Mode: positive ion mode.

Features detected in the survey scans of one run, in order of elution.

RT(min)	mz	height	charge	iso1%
15.60	286.915	1.7e1	-	-
15.60	617.600	1.6e1	-	-
15.60	928.276	1.3e1	-	-
15.60	663.479	1.1e1	-	-
15.61	649.655	2.4e1	-	-
15.61	523.504	2.4e1	-	-
15.61	688.682	2.1e1	-	-
15.61	615.576	1.5e1	-	-
15.61	704.716	1.5e1	-	-
15.62	618.601	3.7e1	-	-
15.62	498.511	3.2e1	-	-
15.62	674.662	2.6e1	-	-
15.62	103.965	1.8e1	-	-
15.62	225.000	1.1e1	-	-
15.63	644.630	2.3e1	-	-
15.63	541.559	2.2e1	-	-
15.63	639.661	1.4e1	-	-
15.64	138.985	2.7e1	-	-
15.64	556.584	2.1e1	-	-
15.64	140.960	1.1e1	-	-
15.64	717.207	1.0e1	-	-
15.64	707.506	7.3e0	-	-
15.64	646.630	3.4e1	-	-
15.64	676.683	3.1e1	-	-
15.64	113.969	1.7e1	-	-
15.64	673.645	1.3e1	-	-
15.64	109.523	9.1e0	-	-
15.65	548.525	3.9e1	-	-
15.65	624.658	3.3e1	-	-
15.65	680.709	1.9e1	-	-
15.65	631.614	1.7e1	-	-
15.66	563.544	2.8e1	-	-
15.66	256.913	1.5e1	-	-
15.66	157.088	9.1e0	-	-
15.67	522.516	3.8e1	-	-
15.67	579.576	3.3e1	-	-
15.67	560.525	3.2e1	-	-
15.67	166.000	2.5e1	-	-
15.67	661.650	2.2e1	-	-
15.67	561.520	2.1e1	-	-
15.67	535.508	1.9e1	-	-
15.67	533.502	1.4e1	-	-
15.67	402.842	6.1e0	-	-
15.67	464.425	6.1e0	-	-
15.68	551.546	2.7e1	-	-
15.68	115.970	2.4e1	-	-
15.68	605.588	2.4e1	-	-
15.68	611.640	2.1e1	-	-
15.68	651.660	1.8e1	-	-
15.68	509.500	1.3e1	-	-
15.69	608.614	4.4e1	-	-
15.69	574.549	3.7e1	-	-
15.69	632.611	3.6e1	-	-
15.69	621.630	3.0e1	-	-
15.69	546.519	2.5e1	-	-
15.69	635.632	2.4e1	-	-
15.69	668.616	1.6e1	-	-
15.69	500.522	1.2e1	-	-
15.69	663.644	1.7e1	-	-
15.69	547.503	1.3e1	-	-
15.69	149.025	1.1e1	-	-
15.69	462.405	5.1e0	-	-
15.70	608.623	4.2e1	-	-
15.70	602.574	3.9e1	-	-
15.70	567.572	2.9e1	-	-
15.70	518.482	1.8e1	-	-
15.71	596.630	3.5e1	-	-
15.71	579.567	3.1e1	-	-
15.71	662.658	3.0e1	-	-
15.71	245.888	2.8e1	-	-
15.71	525.522	2.4e1	-	-
15.71	101.012	2.1e1	-	-
15.71	490.464	8.7e0	-	-
15.72	664.680	3.5e1	-	-
15.72	624.650	3.4e1	-	-
15.72	553.564	2.9e1	-	-
15.72	842.550	2.9e1	-	-
15.72	652.683	2.8e1	-	-
15.72	645.618	2.2e1	-	-
15.72	532.487	1.7e1	-	-
15.72	495.477	9.1e0	-	-
15.72	124.086	7.5e0	-	-
15.73	522.515	4.3e1	-	-
15.73	581.585	2.8e1	-	-
15.73	511.511	2.4e1	-	-
15.73	138.981	2.0e1	-	-
15.73	149.028	1.1e1	-	-
15.73	717.197	8.1e0	-	-
15.74	101.512	2.8e1	-	-
15.74	273.266	1.8e1	-	-
15.75	186.990	3.1e1	-	-
15.75	586.553	2.8e1	-	-
15.75	607.598	2.3e1	-	-
15.75	244.897	1.3e1	-	-
15.75	137.968	1.2e1	-	-
15.76	574.555	4.3e1	-	-
15.76	663.661	2.5e1	-	-
15.76	642.617	2.4e1	-	-
15.76	537.525	2.4e1	-	-
15.76	623.644	2.2e1	-	-
15.76	570.628	1.9e1	-	-
15.76	514.552	1.7e1	-	-
15.76	341.917	1.1e1	-	-
15.76	730.738	9.1e0	-	-
15.76	111.972	8.1e0	-	-
15.77	715.203	2.5e1	-	-
15.77	649.649	2.3e1	-	-
15.77	671.639	8.4e0	-	-
15.78	662.668	3.8e1	-	-
15.78	496.492	3.4e1	-	-
15.78	577.567	3.3e1	-	-
15.79	588.550	2.6e1	-	-
15.79	494.486	2.6e1	-	-
15.79	397.222	2.4e1	-	-
15.79	523.508	2.0e1	-	-
15.80	560.531	3.1e1	1	55
15.80	575.542	2.3e1	-	-
15.80	589.556	2.1e1	-	-
15.80	103.960	2.0e1	-	-
15.80	170.104	1.1e1	-	-
15.80	556.581	2.9e1	-	-
15.80	674.661	2.6e1	-	-
15.80	716.210	1.4e1	-	-
15.80	149.022	1.2e1	-	-
15.80	712.680	1.2e1	-	-
15.81	553.553	2.9e1	-	-
15.81	593.579	2.9e1	-	-
15.81	480.454	2.2e1	-	-
15.82	565.560	3.4e1	-	-
15.82	569.596	2.6e1	-	-
15.82	105.959	1.4e1	-	-
15.83	579.568	3.6e1	-	-
15.83	605.580	3.1e1	-	-
15.83	563.541	2.7e1	-	-
15.83	704.714	1.8e1	-	-
15.83	673.629	1.5e1	-	-
15.83	698.668	1.3e1	-	-
15.83	114.021	1.2e1	-	-
15.83	117.965	7.1e0	-	-
15.84	512.530	3.2e1	-	-
15.84	692.675	2.2e1	-	-
15.84	693.691	1.5e1	-	-
15.84	157.088	9.1e0	-	-
15.85	487.376	1.7e1	-	-
15.85	136.023	1.3e1	-	-
15.85	500.519	1.1e1	-	-
15.86	662.673	3.3e1	-	-
15.86	482.476	1.8e1	-	-
15.86	599.525	1.6e1	-	-
15.86	727.678	1.1e1	-	-
15.86	113.968	1.1e1	-	-
15.86	302.905	8.0e0	-	-
15.86	109.524	4.1e0	-	-
15.86	506.483	1.9e1	-	-
15.86	706.726	1.7e1	-	-
15.86	559.505	1.2e1	-	-
15.86	526.431	1.1e1	-	-
15.86	241.890	1.1e1	-	-
15.87	605.590	2.9e1	-	-
15.87	102.131	2.6e1	-	-
15.87	682.635	2.1e1	-	-
15.87	182.198	2.0e1	-	-
15.87	702.691	1.9e1	-	-
15.87	625.662	1.7e1	-	-
15.87	453.803	1.4e1	-	-
15.87	705.727	1.4e1	-	-
15.87	629.584	1.3e1	-	-
15.87	669.624	1.3e1	-	-
15.87	273.170	1.2e1	-	-
15.87	545.515	9.1e0	-	-
15.88	644.628	3.6e1	-	-
15.88	630.600	3.2e1	-	-
15.88	660.651	3.0e1	-	-
15.88	521.497	2.0e1	-	-
15.88	399.320	1.3e1	-	-
15.88	228.202	8.1e0	-	-
15.89	595.609	3.1e1	-	-
15.89	649.645	2.3e1	-	-
15.89	535.514	2.3e1	-	-
15.89	612.651	1.7e1	-	-
15.90	624.651	3.7e1	-	-
15.90	656.628	2.5e1	-	-
15.90	586.544	2.2e1	-	-
15.90	528.556	2.0e1	-	-
15.90	384.349	1.5e1	-	-
15.90	640.688	1.3e1	-	-
15.90	677.685	1.3e1	-	-
15.90	190.908	5.1e0	-	-
15.91	140.998	3.5e1	-	-
15.91	609.604	3.4e1	-	-
15.91	142.995	2.1e1	-	-
15.91	714.701	1.7e1	-	-
15.91	102.088	1.5e1	-	-
15.91	585.511	1.0e1	-	-
15.91	650.656	3.4e1	-	-
15.91	658.629	3.3e1	-	-
15.91	589.560	3.1e1	-	-
15.91	339.352	2.6e1	-	-
15.91	591.570	2.4e1	-	-
15.91	101.513	1.3e1	-	-
